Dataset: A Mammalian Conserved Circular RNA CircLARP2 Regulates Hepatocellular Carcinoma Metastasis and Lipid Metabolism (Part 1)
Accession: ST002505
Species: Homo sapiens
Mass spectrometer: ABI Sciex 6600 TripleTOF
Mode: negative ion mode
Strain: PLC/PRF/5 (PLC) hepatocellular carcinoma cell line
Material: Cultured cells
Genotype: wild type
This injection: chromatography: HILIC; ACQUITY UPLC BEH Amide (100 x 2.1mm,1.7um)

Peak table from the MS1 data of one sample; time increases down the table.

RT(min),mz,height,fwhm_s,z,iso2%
11.85,744.594,6.2e5,6,1,-
11.85,767.544,1.3e5,10,-,-
11.85,868.608,1.3e5,5,-,-
11.85,875.618,1.1e5,7,-,-
11.87,790.577,1.3e6,6,1,13
11.87,782.534,6.6e5,10,1,-
11.87,1118.761,3.9e5,7,1,30
11.87,1232.753,2.5e5,6,1,-
11.87,594.548,2.1e5,7,1,-
11.87,1150.789,1.5e5,4,-,-
11.89,926.614,1.3e6,20,-,-
11.89,1196.793,1.1e6,7,1,31
11.89,788.585,5.8e5,13,1,-
11.89,854.633,3.8e5,10,-,-
11.89,872.604,3.2e5,8,1,-
11.89,916.647,3.1e5,8,1,-
11.89,928.620,3.0e5,15,-,-
11.89,870.566,2.8e5,7,1,71
11.89,994.602,2.4e5,9,1,-
11.89,242.944,2.0e5,10,-,-
11.89,748.530,1.5e5,11,-,-
11.89,1280.091,1.4e5,4,1,-
11.89,763.572,1.3e5,10,-,-
11.89,236.106,1.3e5,9,-,-
11.91,1138.751,4.0e5,6,1,40
11.91,824.545,3.0e5,6,1,-
11.91,654.571,2.8e5,6,1,-
11.91,760.588,1.9e5,6,1,-
11.91,709.462,1.9e5,5,-,-
11.91,1292.092,1.4e5,6,1,-
11.91,668.586,1.4e5,5,-,-
11.91,1497.907,1.4e5,4,1,-
11.91,308.297,1.1e5,6,-,-
11.92,868.648,9.0e5,11,-,-
11.92,678.531,6.7e5,7,1,11
11.92,844.550,6.5e5,6,1,-
11.92,786.531,6.0e5,6,1,-
11.92,952.629,3.8e5,7,1,26
11.92,824.619,3.5e5,8,1,-
11.92,958.618,3.0e5,5,-,-
11.92,724.525,2.4e5,8,1,-
11.92,870.656,1.6e5,5,-,-
11.92,649.555,1.5e5,5,-,-
11.92,1178.781,1.5e5,8,-,-
11.94,627.534,6.6e5,7,1,-
11.94,880.647,2.5e5,8,-,-
11.94,914.615,1.9e5,6,-,-
11.94,1342.108,1.4e5,4,1,-
11.96,1628.969,6.7e5,7,-,-
11.96,1310.103,5.1e5,6,1,44
11.96,820.549,2.4e5,5,-,-
11.96,1135.723,2.4e5,14,1,-
11.96,1522.125,2.4e5,7,1,69
11.96,1170.778,2.0e5,6,1,-
11.96,1472.110,1.5e5,6,1,-
11.96,1590.183,1.5e5,8,1,-
11.97,880.534,6.9e5,13,1,-
11.97,1558.186,4.7e5,10,1,45
11.97,942.502,2.4e5,13,1,-
11.97,755.572,2.3e5,9,-,-
11.97,767.610,1.8e5,4,-,-
11.97,802.516,1.8e5,5,-,-
11.99,874.515,1.2e6,12,1,15
11.99,838.562,7.2e5,21,-,-
11.99,1532.167,4.1e5,10,1,42
11.99,744.161,3.8e5,12,-,-
11.99,1584.200,2.6e5,6,1,49
11.99,829.526,2.1e5,12,-,-
11.99,990.712,1.5e5,5,-,-
11.99,813.592,1.1e5,6,-,-
12.01,1512.103,1.1e6,9,1,52
12.01,1492.931,1.0e6,6,1,40
12.01,744.951,8.8e5,8,-,-
12.01,1498.125,4.6e5,9,1,-
12.01,1555.222,3.9e5,7,1,49
12.01,1546.184,3.3e5,8,1,-
12.01,1539.123,2.0e5,5,-,-
12.01,1574.071,1.6e5,9,1,-
12.03,744.184,1.2e6,8,-,-
12.03,830.634,9.8e5,9,-,-
12.03,1526.204,4.2e5,7,1,-
12.03,780.640,3.9e5,8,1,-
12.04,1460.111,1.0e6,8,1,56
12.04,281.249,6.5e5,8,1,-
12.04,745.938,5.6e5,9,-,-
12.04,828.519,3.3e5,11,-,-
12.04,858.542,2.9e5,10,-,-
12.04,1530.195,2.0e5,9,1,-
12.04,480.312,1.4e5,7,-,-
12.06,744.201,1.0e6,9,1,-
12.06,1478.518,4.6e5,5,2,-
12.06,754.623,4.4e5,8,1,-
12.06,1105.736,4.0e5,5,2,-
12.06,1482.910,3.9e5,8,1,-
12.06,771.641,3.8e5,8,1,-
12.06,1500.187,3.6e5,5,1,64
12.06,1540.136,3.4e5,5,1,50
12.06,1486.126,2.9e5,7,1,-
12.06,906.636,2.3e5,6,-,-
12.06,1491.526,2.3e5,5,2,-
